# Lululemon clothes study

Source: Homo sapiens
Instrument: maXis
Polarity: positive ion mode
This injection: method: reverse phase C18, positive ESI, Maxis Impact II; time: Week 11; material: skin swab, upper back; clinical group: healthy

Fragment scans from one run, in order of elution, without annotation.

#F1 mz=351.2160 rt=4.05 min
m/z (Th) | 349.198 | 351.211 | 101.062 | 293.165 | 167.109 | 197.115 | 137.096 | 159.113 | 251.122 | 276.067 | 94.071 | 133.156 | 192.077 | 229.192 | 333.260 | 149.097 | 173.143 | 191.098 | 334.235 | 349.161 | 111.081 | 114.085 | 201.171 | 125.096 | 317.222 | 117.068 | 201.126 | 209.143
INTENSITY | 1000 | 692 | 181 | 163 | 149 | 138 | 134 | 127 | 123 | 123 | 120 | 120 | 120 | 116 | 116 | 112 | 112 | 112 | 112 | 112 | 109 | 109 | 109 | 105 | 105 | 101 | 101 | 101

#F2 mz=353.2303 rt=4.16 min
m/z (Th) | 353.230 | 351.216 | 235.137 | 317.167 | 146.115 | 246.125 | 336.082 | 291.189 | 141.082 | 334.211 | 346.141 | 240.129 | 310.187 | 81.069 | 107.084 | 335.170 | 235.159 | 293.170 | 301.221 | 264.165 | 319.163 | 333.202 | 121.100 | 143.071 | 119.083 | 159.122 | 176.115 | 213.149
INTENSITY | 1000 | 167 | 134 | 99 | 72 | 72 | 72 | 70 | 66 | 66 | 66 | 64 | 60 | 58 | 58 | 58 | 56 | 56 | 56 | 54 | 54 | 54 | 52 | 52 | 49 | 49 | 49 | 49

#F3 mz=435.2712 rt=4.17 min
m/z (Th) | 435.271 | 433.258 | 357.214 | 417.263 | 415.222 | 111.118 | 137.062 | 118.075 | 121.104 | 226.044 | 284.162 | 362.178 | 219.142 | 247.084 | 312.196 | 130.125 | 366.190 | 401.223 | 251.158 | 296.162 | 318.118 | 433.181 | 128.108 | 389.268 | 143.109 | 223.176 | 256.170 | 324.128
INTENSITY | 1000 | 195 | 131 | 111 | 86 | 84 | 84 | 82 | 82 | 80 | 80 | 80 | 78 | 78 | 78 | 75 | 75 | 75 | 73 | 73 | 73 | 73 | 71 | 71 | 69 | 69 | 69 | 69

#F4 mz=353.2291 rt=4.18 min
m/z (Th) | 353.232 | 351.217 | 195.144 | 301.217 | 169.103 | 103.063 | 159.099 | 291.205 | 114.091 | 345.186 | 93.079 | 126.052 | 201.118 | 223.152 | 351.258 | 165.131 | 317.252 | 184.108 | 205.134 | 238.087 | 333.206 | 154.137 | 87.079 | 123.083 | 169.083 | 195.097 | 207.119 | 264.171
INTENSITY | 1000 | 235 | 206 | 181 | 172 | 162 | 162 | 162 | 157 | 157 | 152 | 152 | 152 | 152 | 152 | 147 | 147 | 142 | 137 | 137 | 137 | 132 | 127 | 127 | 127 | 127 | 127 | 127

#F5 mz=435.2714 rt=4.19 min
m/z (Th) | 435.270 | 433.256 | 417.256 | 415.232 | 324.143 | 252.176 | 417.222 | 295.197 | 433.190 | 420.247 | 415.221 | 177.054 | 383.259 | 419.278 | 197.117 | 216.124 | 217.139 | 254.102 | 275.195 | 333.196 | 426.245 | 234.118 | 378.226 | 89.062 | 125.092 | 376.213 | 135.085 | 158.113
INTENSITY | 1000 | 261 | 237 | 103 | 82 | 76 | 76 | 74 | 74 | 72 | 70 | 68 | 68 | 68 | 66 | 66 | 66 | 66 | 66 | 66 | 66 | 64 | 64 | 62 | 62 | 62 | 60 | 60

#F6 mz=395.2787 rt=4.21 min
m/z (Th) | 379.250 | 378.273 | 211.140 | 197.135 | 395.281 | 209.151 | 377.267 | 393.226 | 293.214 | 327.087 | 153.093 | 273.184 | 217.110 | 245.117 | 96.118 | 134.103 | 221.149 | 97.068 | 393.263 | 101.057 | 95.084 | 99.075 | 175.046 | 313.116 | 255.075 | 342.214 | 348.112 | 155.103
INTENSITY | 1000 | 977 | 943 | 739 | 739 | 682 | 682 | 682 | 670 | 659 | 580 | 557 | 500 | 500 | 455 | 455 | 443 | 432 | 432 | 420 | 386 | 386 | 386 | 386 | 375 | 375 | 375 | 364

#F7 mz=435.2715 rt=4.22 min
m/z (Th) | 435.271 | 433.255 | 417.151 | 417.260 | 85.029 | 215.099 | 220.072 | 277.182 | 305.178 | 381.235 | 183.109 | 207.182 | 145.091 | 228.121 | 384.246 | 143.098 | 197.123 | 328.192 | 127.083 | 187.117 | 206.086 | 211.134 | 250.156 | 255.173 | 363.186 | 141.094 | 164.084 | 181.087
INTENSITY | 1000 | 312 | 171 | 171 | 124 | 121 | 117 | 117 | 117 | 117 | 114 | 114 | 111 | 111 | 111 | 107 | 107 | 107 | 104 | 104 | 104 | 104 | 104 | 104 | 104 | 101 | 101 | 101

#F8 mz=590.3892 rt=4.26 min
m/z (Th) | 590.386 | 537.345 | 373.181 | 227.132 | 407.204 | 415.234 | 573.298 | 125.101 | 581.847 | 588.316 | 587.355 | 97.067 | 193.161 | 220.030 | 167.071 | 179.116 | 227.113 | 410.228 | 303.083 | 367.204 | 506.260 | 199.129 | 229.150 | 237.114 | 299.147 | 304.211 | 380.212 | 553.316
INTENSITY | 1000 | 517 | 344 | 267 | 267 | 244 | 239 | 217 | 217 | 217 | 211 | 206 | 206 | 206 | 194 | 194 | 194 | 194 | 189 | 189 | 189 | 183 | 183 | 183 | 183 | 183 | 183 | 183

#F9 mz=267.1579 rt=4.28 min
m/z (Th) | 115.071 | 249.073 | 173.136 | 249.230 | 109.028 | 223.074 | 223.134 | 153.130 | 181.083 | 249.140 | 144.109 | 127.109 | 231.126 | 150.123 | 209.121 | 250.099 | 168.110 | 233.113 | 251.157 | 99.033 | 195.128 | 205.128 | 171.095 | 173.088
INTENSITY | 1000 | 1000 | 940 | 940 | 819 | 819 | 819 | 788 | 788 | 788 | 758 | 728 | 728 | 667 | 667 | 667 | 637 | 637 | 576 | 545 | 545 | 545 | 515 | 364

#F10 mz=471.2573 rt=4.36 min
m/z (Th) | 471.260 | 435.271 | 227.131 | 261.108 | 453.249 | 191.104 | 213.106 | 161.135 | 324.228 | 281.191 | 419.277 | 417.216 | 127.094 | 163.075 | 209.118 | 283.161 | 434.265 | 212.142 | 364.215 | 95.086 | 245.150 | 275.162 | 433.246 | 452.277 | 453.290 | 189.092 | 180.110 | 265.172
INTENSITY | 1000 | 585 | 576 | 432 | 407 | 390 | 381 | 373 | 373 | 331 | 322 | 313 | 305 | 305 | 305 | 305 | 305 | 297 | 297 | 288 | 288 | 288 | 288 | 288 | 288 | 280 | 271 | 271

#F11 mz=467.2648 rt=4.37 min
m/z (Th) | 467.266 | 99.043 | 249.143 | 465.205 | 123.116 | 127.115 | 291.166 | 323.089 | 124.085 | 177.088 | 423.299 | 109.101 | 114.095 | 422.287 | 111.042 | 184.068 | 232.142 | 257.108 | 407.233 | 432.285 | 447.247 | 137.062 | 285.189 | 227.128 | 299.154 | 431.314 | 432.332 | 448.248
INTENSITY | 1000 | 487 | 478 | 398 | 363 | 345 | 336 | 336 | 327 | 310 | 310 | 301 | 301 | 292 | 283 | 283 | 283 | 283 | 283 | 283 | 283 | 274 | 274 | 265 | 265 | 265 | 265 | 265

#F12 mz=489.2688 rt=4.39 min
m/z (Th) | 471.258 | 189.113 | 245.142 | 109.101 | 171.102 | 175.117 | 95.053 | 191.063 | 471.309 | 290.130 | 438.367 | 163.123 | 261.152 | 297.153 | 335.180 | 135.045 | 125.096 | 177.094 | 189.155 | 265.198 | 301.164 | 107.086 | 195.098 | 474.386 | 91.052 | 163.103 | 228.116 | 402.233
INTENSITY | 1000 | 831 | 771 | 710 | 663 | 542 | 494 | 494 | 494 | 470 | 470 | 458 | 458 | 458 | 458 | 446 | 434 | 422 | 422 | 422 | 422 | 410 | 410 | 410 | 397 | 397 | 397 | 397

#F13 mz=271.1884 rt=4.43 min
m/z (Th) | 271.187 | 227.132 | 191.109 | 181.123 | 255.163 | 111.043 | 209.119 | 163.116 | 207.136 | 255.112 | 246.134 | 255.190 | 125.058 | 155.113 | 115.039 | 139.109 | 153.124 | 154.135 | 167.144 | 212.142 | 253.183 | 103.035 | 131.083 | 153.092 | 127.071 | 189.117 | 225.105 | 96.087
INTENSITY | 1000 | 446 | 162 | 140 | 127 | 125 | 120 | 105 | 97 | 92 | 82 | 82 | 80 | 77 | 75 | 75 | 72 | 72 | 72 | 67 | 67 | 65 | 65 | 65 | 62 | 62 | 57 | 55

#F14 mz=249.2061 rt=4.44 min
m/z (Th) | 175.137 | 230.132 | 115.113 | 197.134 | 239.109 | 141.092 | 107.076 | 232.142 | 173.150 | 161.070 | 215.140 | 150.055 | 130.077 | 191.138 | 233.068 | 231.172 | 117.090 | 214.174 | 116.888
INTENSITY | 1000 | 1000 | 971 | 941 | 882 | 853 | 824 | 824 | 794 | 765 | 706 | 647 | 618 | 618 | 588 | 559 | 500 | 471 | 176

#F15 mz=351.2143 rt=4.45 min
m/z (Th) | 351.215 | 349.202 | 333.202 | 235.208 | 165.095 | 280.276 | 315.173 | 164.109 | 266.150 | 259.040 | 115.076 | 165.126 | 260.122 | 184.141 | 177.097 | 243.045 | 286.084 | 342.162 | 349.129 | 349.162 | 129.102 | 265.156 | 171.083 | 219.144 | 333.194 | 340.650 | 125.077 | 203.180
INTENSITY | 1000 | 330 | 307 | 218 | 207 | 201 | 201 | 196 | 190 | 184 | 179 | 179 | 179 | 173 | 168 | 168 | 168 | 168 | 168 | 168 | 162 | 162 | 156 | 151 | 151 | 151 | 145 | 145

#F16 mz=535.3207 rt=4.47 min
m/z (Th) | 535.325 | 533.310 | 177.055 | 519.326 | 333.192 | 184.074 | 291.176 | 518.311 | 516.327 | 167.110 | 270.095 | 155.078 | 107.087 | 159.079 | 195.070 | 327.186 | 249.143 | 479.286 | 147.116 | 163.111 | 275.182 | 374.241 | 419.179 | 189.095 | 241.155 | 242.115 | 279.092 | 139.112
INTENSITY | 1000 | 419 | 290 | 272 | 235 | 226 | 198 | 194 | 184 | 180 | 180 | 171 | 166 | 166 | 166 | 166 | 161 | 161 | 157 | 157 | 157 | 157 | 157 | 152 | 152 | 147 | 147 | 143

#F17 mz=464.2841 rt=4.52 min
m/z (Th) | 429.248 | 259.155 | 462.280 | 203.125 | 151.076 | 249.103 | 159.116 | 165.091 | 179.143 | 430.337 | 253.141 | 267.163 | 429.188 | 444.275 | 461.246 | 189.112 | 253.112 | 444.229 | 133.063 | 426.784 | 148.173 | 185.063 | 418.844 | 429.338 | 431.280 | 109.103 | 120.085 | 129.093
INTENSITY | 1000 | 699 | 644 | 603 | 562 | 562 | 534 | 520 | 520 | 520 | 507 | 480 | 466 | 466 | 466 | 452 | 452 | 452 | 438 | 438 | 425 | 425 | 425 | 425 | 425 | 411 | 411 | 411

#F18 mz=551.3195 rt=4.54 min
m/z (Th) | 551.317 | 549.332 | 549.379 | 335.181 | 548.291 | 393.222 | 535.289 | 184.072 | 351.209 | 533.321 | 109.101 | 211.165 | 302.267 | 304.185 | 408.680 | 185.098 | 402.220 | 264.160 | 275.155 | 285.074 | 541.277 | 127.078 | 305.160 | 307.229 | 323.045 | 125.094 | 167.104 | 378.257
INTENSITY | 1000 | 992 | 840 | 560 | 560 | 440 | 424 | 416 | 360 | 312 | 304 | 304 | 296 | 296 | 296 | 288 | 288 | 280 | 280 | 280 | 280 | 272 | 272 | 272 | 272 | 264 | 264 | 264

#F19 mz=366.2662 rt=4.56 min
m/z (Th) | 366.268 | 307.239 | 99.081 | 349.255 | 170.079 | 258.095 | 302.244 | 215.111 | 205.126 | 165.087 | 123.040 | 145.103 | 270.147 | 97.063 | 167.069 | 181.100 | 348.254 | 95.088 | 157.124 | 179.108 | 203.111 | 223.149 | 224.126 | 247.141 | 330.243 | 350.280 | 143.050 | 211.127
INTENSITY | 1000 | 423 | 338 | 274 | 234 | 234 | 204 | 194 | 189 | 184 | 179 | 169 | 169 | 164 | 164 | 159 | 159 | 154 | 149 | 149 | 149 | 149 | 149 | 149 | 149 | 149 | 144 | 144

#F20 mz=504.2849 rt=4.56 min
m/z (Th) | 299.154 | 253.144 | 227.131 | 245.140 | 89.073 | 301.158 | 201.129 | 335.683 | 237.163 | 501.290 | 328.162 | 99.043 | 161.062 | 317.244 | 375.138 | 95.119 | 155.108 | 211.098 | 241.146 | 292.165 | 407.289 | 416.146 | 481.820 | 502.305 | 169.054 | 198.119 | 203.069 | 257.152
INTENSITY | 1000 | 982 | 891 | 854 | 818 | 691 | 655 | 655 | 636 | 618 | 600 | 582 | 582 | 582 | 582 | 563 | 563 | 563 | 563 | 563 | 563 | 563 | 563 | 563 | 545 | 545 | 545 | 545

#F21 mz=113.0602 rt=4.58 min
m/z (Th) | 113.059
INTENSITY | 1000

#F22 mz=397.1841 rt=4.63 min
m/z (Th) | 397.183 | 377.267 | 165.125 | 262.171 | 233.149 | 125.095 | 314.205 | 360.212 | 345.282 | 222.160 | 279.124 | 378.257 | 220.131 | 341.256 | 150.097 | 189.129 | 174.101 | 221.161 | 258.230 | 295.225 | 163.103 | 190.134 | 226.086 | 379.291 | 207.142 | 245.117 | 277.217 | 155.085
INTENSITY | 1000 | 218 | 158 | 135 | 125 | 122 | 122 | 122 | 119 | 116 | 116 | 112 | 109 | 109 | 106 | 106 | 102 | 102 | 102 | 102 | 99 | 99 | 99 | 99 | 96 | 96 | 96 | 92

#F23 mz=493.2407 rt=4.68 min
m/z (Th) | 493.240 | 249.110 | 153.093 | 283.143 | 125.097 | 191.143 | 477.320 | 457.247 | 99.049 | 95.047 | 233.081 | 265.107 | 322.147 | 261.107 | 95.085 | 364.208 | 379.166 | 109.053 | 164.119 | 387.198 | 475.229 | 491.335 | 189.130 | 245.140 | 363.135 | 141.091 | 149.134 | 261.175
INTENSITY | 1000 | 293 | 219 | 208 | 159 | 156 | 152 | 145 | 138 | 134 | 134 | 134 | 134 | 131 | 127 | 127 | 127 | 124 | 124 | 124 | 124 | 124 | 120 | 120 | 120 | 117 | 117 | 117

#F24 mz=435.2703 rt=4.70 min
m/z (Th) | 435.272 | 433.254 | 415.232 | 207.133 | 399.239 | 227.136 | 419.238 | 95.084 | 245.132 | 305.244 | 339.211 | 384.293 | 389.169 | 131.090 | 163.111 | 185.104 | 214.127 | 277.168 | 357.248 | 385.277 | 211.165 | 393.190 | 397.268 | 401.252 | 187.153 | 107.080 | 323.228 | 197.151
INTENSITY | 1000 | 345 | 210 | 154 | 122 | 119 | 117 | 109 | 109 | 96 | 93 | 93 | 90 | 88 | 88 | 88 | 88 | 88 | 88 | 88 | 85 | 85 | 85 | 85 | 82 | 77 | 77 | 74

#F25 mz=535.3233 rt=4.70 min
m/z (Th) | 184.074 | 535.322 | 518.323 | 533.309 | 311.173 | 417.222 | 419.236 | 173.135 | 519.295 | 477.243 | 519.327 | 104.107 | 319.146 | 171.086 | 193.145 | 497.300 | 156.099 | 171.102 | 185.080 | 335.184 | 377.228 | 517.350 | 105.105 | 337.226 | 242.108 | 479.172 | 184.103 | 249.144
INTENSITY | 1000 | 591 | 488 | 291 | 188 | 162 | 162 | 156 | 150 | 147 | 137 | 134 | 134 | 131 | 128 | 128 | 122 | 119 | 119 | 119 | 119 | 119 | 116 | 112 | 109 | 109 | 106 | 106

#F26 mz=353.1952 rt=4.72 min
m/z (Th) | 353.196 | 167.108 | 193.156 | 334.229 | 226.146 | 99.047 | 143.110 | 182.090 | 199.130 | 303.160 | 351.303 | 125.061 | 240.049 | 351.210 | 161.100 | 275.205 | 310.187 | 153.088 | 295.193 | 324.153 | 201.056 | 312.214 | 101.057 | 107.099 | 108.084 | 144.086 | 181.124 | 291.210
INTENSITY | 1000 | 687 | 307 | 307 | 227 | 220 | 213 | 213 | 213 | 213 | 207 | 200 | 193 | 193 | 187 | 187 | 187 | 180 | 180 | 180 | 173 | 173 | 167 | 167 | 167 | 167 | 167 | 167

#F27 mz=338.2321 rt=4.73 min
m/z (Th) | 224.128 | 336.184 | 221.116 | 245.148 | 322.205 | 157.126 | 338.234 | 159.122 | 273.171 | 163.095 | 285.182 | 189.166 | 154.124 | 204.112 | 336.212 | 97.103 | 168.103 | 225.138 | 247.173 | 224.195 | 287.173 | 303.194 | 321.248 | 135.080 | 163.113 | 168.139 | 265.082 | 282.240
INTENSITY | 1000 | 915 | 830 | 610 | 593 | 559 | 526 | 509 | 509 | 491 | 491 | 474 | 458 | 458 | 458 | 441 | 441 | 441 | 441 | 424 | 424 | 424 | 424 | 407 | 407 | 407 | 407 | 407

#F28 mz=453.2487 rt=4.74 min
m/z (Th) | 453.248 | 451.263 | 157.113 | 227.130 | 165.118 | 293.173 | 109.063 | 139.110 | 171.108 | 261.156 | 415.314 | 451.168 | 346.159 | 450.320 | 191.102 | 319.136 | 336.213 | 89.062 | 371.264 | 436.274 | 81.070 | 161.138 | 165.067 | 169.088 | 240.166 | 240.230 | 143.107 | 223.140
INTENSITY | 1000 | 450 | 364 | 364 | 349 | 333 | 326 | 302 | 295 | 295 | 295 | 295 | 287 | 279 | 264 | 264 | 256 | 248 | 248 | 248 | 240 | 240 | 240 | 240 | 240 | 233 | 225 | 225

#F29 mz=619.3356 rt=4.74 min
m/z (Th) | 617.371 | 397.230 | 415.237 | 583.270 | 171.098 | 393.225 | 363.215 | 153.093 | 388.685 | 611.326 | 402.236 | 601.375 | 211.130 | 361.184 | 601.311 | 424.319 | 425.259 | 568.617 | 249.092 | 276.200 | 453.177 | 591.915 | 262.139 | 189.042 | 189.114 | 199.129 | 245.137 | 583.337
INTENSITY | 1000 | 935 | 662 | 662 | 571 | 558 | 532 | 519 | 519 | 519 | 506 | 506 | 493 | 493 | 493 | 480 | 480 | 480 | 467 | 467 | 467 | 467 | 441 | 428 | 428 | 428 | 428 | 428

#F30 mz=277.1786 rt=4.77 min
m/z (Th) | 277.178 | 144.078 | 204.106 | 157.073 | 165.131 | 165.051 | 275.287 | 108.084 | 95.127 | 167.112 | 105.072 | 117.095 | 150.084 | 149.025 | 195.142 | 149.127 | 162.084 | 257.072 | 259.149 | 127.107 | 135.087 | 95.055 | 208.997 | 235.164 | 133.110 | 177.107 | 201.152 | 205.077
INTENSITY | 1000 | 299 | 291 | 276 | 276 | 260 | 244 | 228 | 220 | 213 | 205 | 197 | 197 | 181 | 181 | 173 | 173 | 173 | 173 | 165 | 165 | 157 | 134 | 134 | 118 | 118 | 110 | 110
